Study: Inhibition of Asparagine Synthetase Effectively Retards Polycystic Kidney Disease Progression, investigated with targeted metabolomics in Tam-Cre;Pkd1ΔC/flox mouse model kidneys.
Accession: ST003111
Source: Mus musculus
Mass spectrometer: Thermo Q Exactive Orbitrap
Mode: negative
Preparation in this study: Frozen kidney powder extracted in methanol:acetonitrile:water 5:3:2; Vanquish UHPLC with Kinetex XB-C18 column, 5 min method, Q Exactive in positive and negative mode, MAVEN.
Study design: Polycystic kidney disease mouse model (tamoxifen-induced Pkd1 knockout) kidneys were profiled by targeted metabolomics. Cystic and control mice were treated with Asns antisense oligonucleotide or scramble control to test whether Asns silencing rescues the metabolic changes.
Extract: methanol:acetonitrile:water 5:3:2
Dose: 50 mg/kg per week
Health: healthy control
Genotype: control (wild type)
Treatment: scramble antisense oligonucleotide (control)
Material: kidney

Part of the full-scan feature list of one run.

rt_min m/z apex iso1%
2.51 631.513 4.3e5 54
2.51 533.352 3.6e5 -
2.51 535.413 2.4e5 -
2.51 441.263 2.3e5 -
2.51 613.560 2.2e5 -
2.51 199.061 1.3e5 -
2.51 327.254 1.2e5 -
2.51 902.522 1.2e5 -
2.51 131.035 1.1e5 -
2.51 84.724 9.5e4 -
2.51 796.510 9.0e4 -
2.51 445.336 8.7e4 -
2.51 875.493 8.3e4 -
2.51 229.108 8.0e4 -
2.51 738.481 8.0e4 -
2.51 169.051 7.5e4 -
2.51 171.066 7.4e4 -
2.51 563.248 7.2e4 -
2.51 533.393 6.8e4 -
2.52 823.550 6.7e5 60
2.52 284.268 1.2e5 -
2.52 564.344 1.0e5 -
2.52 713.495 1.0e5 -
2.52 899.493 8.0e4 -
2.52 218.852 7.8e4 -
2.52 467.232 7.7e4 -
2.52 547.422 7.3e4 -
2.52 789.548 7.3e4 -
2.52 596.348 7.7e4 -
2.53 165.041 1.9e5 -
2.53 367.270 1.3e5 -
2.53 397.332 8.5e4 -
2.53 725.995 8.0e4 -
2.53 389.346 7.0e4 -
2.53 239.060 6.8e5 -
2.53 437.291 3.8e5 31
2.53 581.497 3.1e5 -
2.53 223.028 2.1e5 -
2.53 413.246 2.0e5 -
2.53 600.204 1.2e5 -
2.53 92.614 1.0e5 -
2.54 83.025 6.9e5 -
2.54 106.041 5.3e5 -
2.54 876.506 1.0e5 -
2.54 99.020 9.6e4 -
2.54 199.098 6.9e4 -
2.54 867.539 1.8e5 49
2.54 795.537 1.0e5 -
2.54 614.563 9.0e4 -
2.54 103.040 8.4e4 -
2.54 143.035 6.7e4 -
2.55 136.863 1.7e5 -
2.55 627.539 1.3e5 -
2.55 361.259 1.1e5 -
2.55 543.481 5.9e5 53
2.55 255.088 1.3e5 -
2.55 161.046 8.6e4 -
2.55 750.543 8.4e4 -
2.55 168.989 7.7e4 -
2.56 367.223 1.0e5 -
2.56 71.014 9.5e4 -
2.56 383.317 8.4e4 -
2.56 688.582 7.6e4 -
2.56 742.539 7.1e4 -
2.56 159.030 6.3e4 -
2.56 339.290 3.4e5 -
2.56 743.487 2.7e5 -
2.56 117.933 1.4e5 -
2.56 128.035 1.2e5 -
2.56 805.579 1.2e5 -
2.56 521.397 8.9e4 -
2.56 309.174 8.6e4 -
2.56 185.118 8.3e4 -
2.56 199.134 7.7e4 -
2.56 871.534 5.8e5 48
2.56 593.373 4.4e5 44
2.56 775.550 3.7e5 66
2.56 187.098 1.7e5 -
2.56 766.530 1.5e5 -
2.56 443.302 1.4e5 -
2.56 534.354 1.4e5 -
2.56 749.533 1.2e5 -
2.56 97.066 1.1e5 -
2.56 203.056 1.1e5 -
2.56 724.988 1.1e5 -
2.56 390.294 8.5e4 -
2.56 271.228 8.1e4 -
2.56 843.595 7.8e4 -
2.56 855.595 7.7e4 -
2.56 299.150 7.4e4 -
2.57 712.492 1.5e5 -
2.57 808.513 1.1e5 -
2.57 65.014 1.1e5 -
2.57 423.275 1.1e5 -
2.57 438.294 1.0e5 -
2.57 586.532 9.0e4 -
2.57 653.459 8.9e4 -
2.57 202.076 7.3e4 -
2.57 201.113 6.4e4 -
2.57 790.531 6.4e4 -
2.57 132.868 6.9e5 -
2.57 325.079 2.6e5 -
2.57 136.863 2.0e5 -
2.57 413.246 1.7e5 -
2.57 116.922 1.5e5 -
2.57 831.595 1.3e5 -
2.58 607.513 6.7e5 47
2.58 385.100 2.1e5 -
2.58 419.320 8.8e4 -
2.58 343.267 6.8e4 -
2.58 185.046 6.5e4 -
2.58 175.061 6.4e4 -
2.58 633.438 2.2e5 -
2.58 159.066 2.2e5 -
2.58 413.291 1.8e5 -
2.58 173.082 1.5e5 -
2.58 117.019 1.1e5 -
2.58 455.268 7.7e4 -
2.58 397.254 7.3e4 -
2.58 93.824 6.7e4 -
2.59 83.025 6.5e5 -
2.59 695.312 3.7e5 46
2.59 671.268 1.6e5 -
2.59 375.277 1.5e5 -
2.59 487.268 9.8e4 -
2.59 724.485 9.0e4 -
2.59 879.600 8.3e4 -
2.59 301.129 8.2e4 -
2.59 685.560 7.7e4 -
2.59 143.035 6.5e4 -
2.59 655.473 6.7e5 47
2.59 801.625 5.8e5 77
2.59 283.243 3.3e5 -
2.59 427.158 3.0e5 -
2.59 165.019 2.7e5 -
2.59 735.505 2.5e5 63
2.59 681.297 2.1e5 -
2.59 73.059 2.0e5 -
2.59 101.061 1.5e5 -
2.59 693.405 1.4e5 -
2.59 81.809 1.1e5 -
2.59 409.236 9.7e4 -
2.59 718.482 9.1e4 -
2.59 271.119 8.2e4 -
2.59 763.491 6.8e4 -
2.60 171.103 3.2e5 -
2.60 423.221 2.4e5 -
2.60 567.318 8.0e4 -
2.60 509.349 7.7e4 -
2.60 227.093 7.7e4 -
2.60 202.082 7.3e4 -
2.60 245.067 6.5e4 -
2.60 115.921 7.4e4 -
2.60 103.040 8.3e4 -
2.60 133.992 7.2e4 -
2.61 569.497 3.4e5 -
2.61 97.328 2.0e5 -
2.61 136.863 1.9e5 -
2.61 459.351 1.3e5 -
2.61 539.326 1.0e5 -
2.61 378.302 9.0e4 -
2.61 355.285 7.4e4 -
2.61 866.591 7.3e4 -
2.61 136.893 7.3e4 -
2.61 670.301 7.1e4 -
2.61 171.066 6.5e4 -
2.61 222.125 8.7e4 -
2.62 389.326 4.4e5 -
2.62 101.062 3.3e5 -
2.62 157.087 1.7e5 -
2.62 101.173 1.5e5 -
2.62 234.976 7.2e4 -
2.62 299.259 3.4e5 -
2.62 199.098 8.5e4 -
2.62 487.419 8.0e4 -
2.62 126.936 7.6e4 -
2.62 792.531 7.4e4 -
2.62 271.228 6.6e4 -
2.63 445.336 8.3e4 -
2.63 404.328 1.1e5 -
2.63 273.134 8.1e4 -
2.63 393.312 7.9e4 -
2.64 413.291 1.9e5 -
2.64 399.275 9.4e4 -
2.64 765.507 6.6e4 -
2.64 241.217 1.5e5 -
2.64 122.976 1.3e5 -
2.64 85.501 9.1e4 -
2.64 285.244 8.6e4 -
2.64 653.459 8.4e4 -
2.64 596.348 8.0e4 -
2.64 261.985 6.4e4 -
2.65 136.863 2.1e5 -
2.65 265.217 2.1e5 -
2.65 585.364 1.4e5 -
2.65 375.278 1.4e5 -
2.65 871.561 1.0e5 -
2.65 243.087 9.4e4 -
2.65 114.020 8.8e4 -
2.65 85.949 8.6e4 -
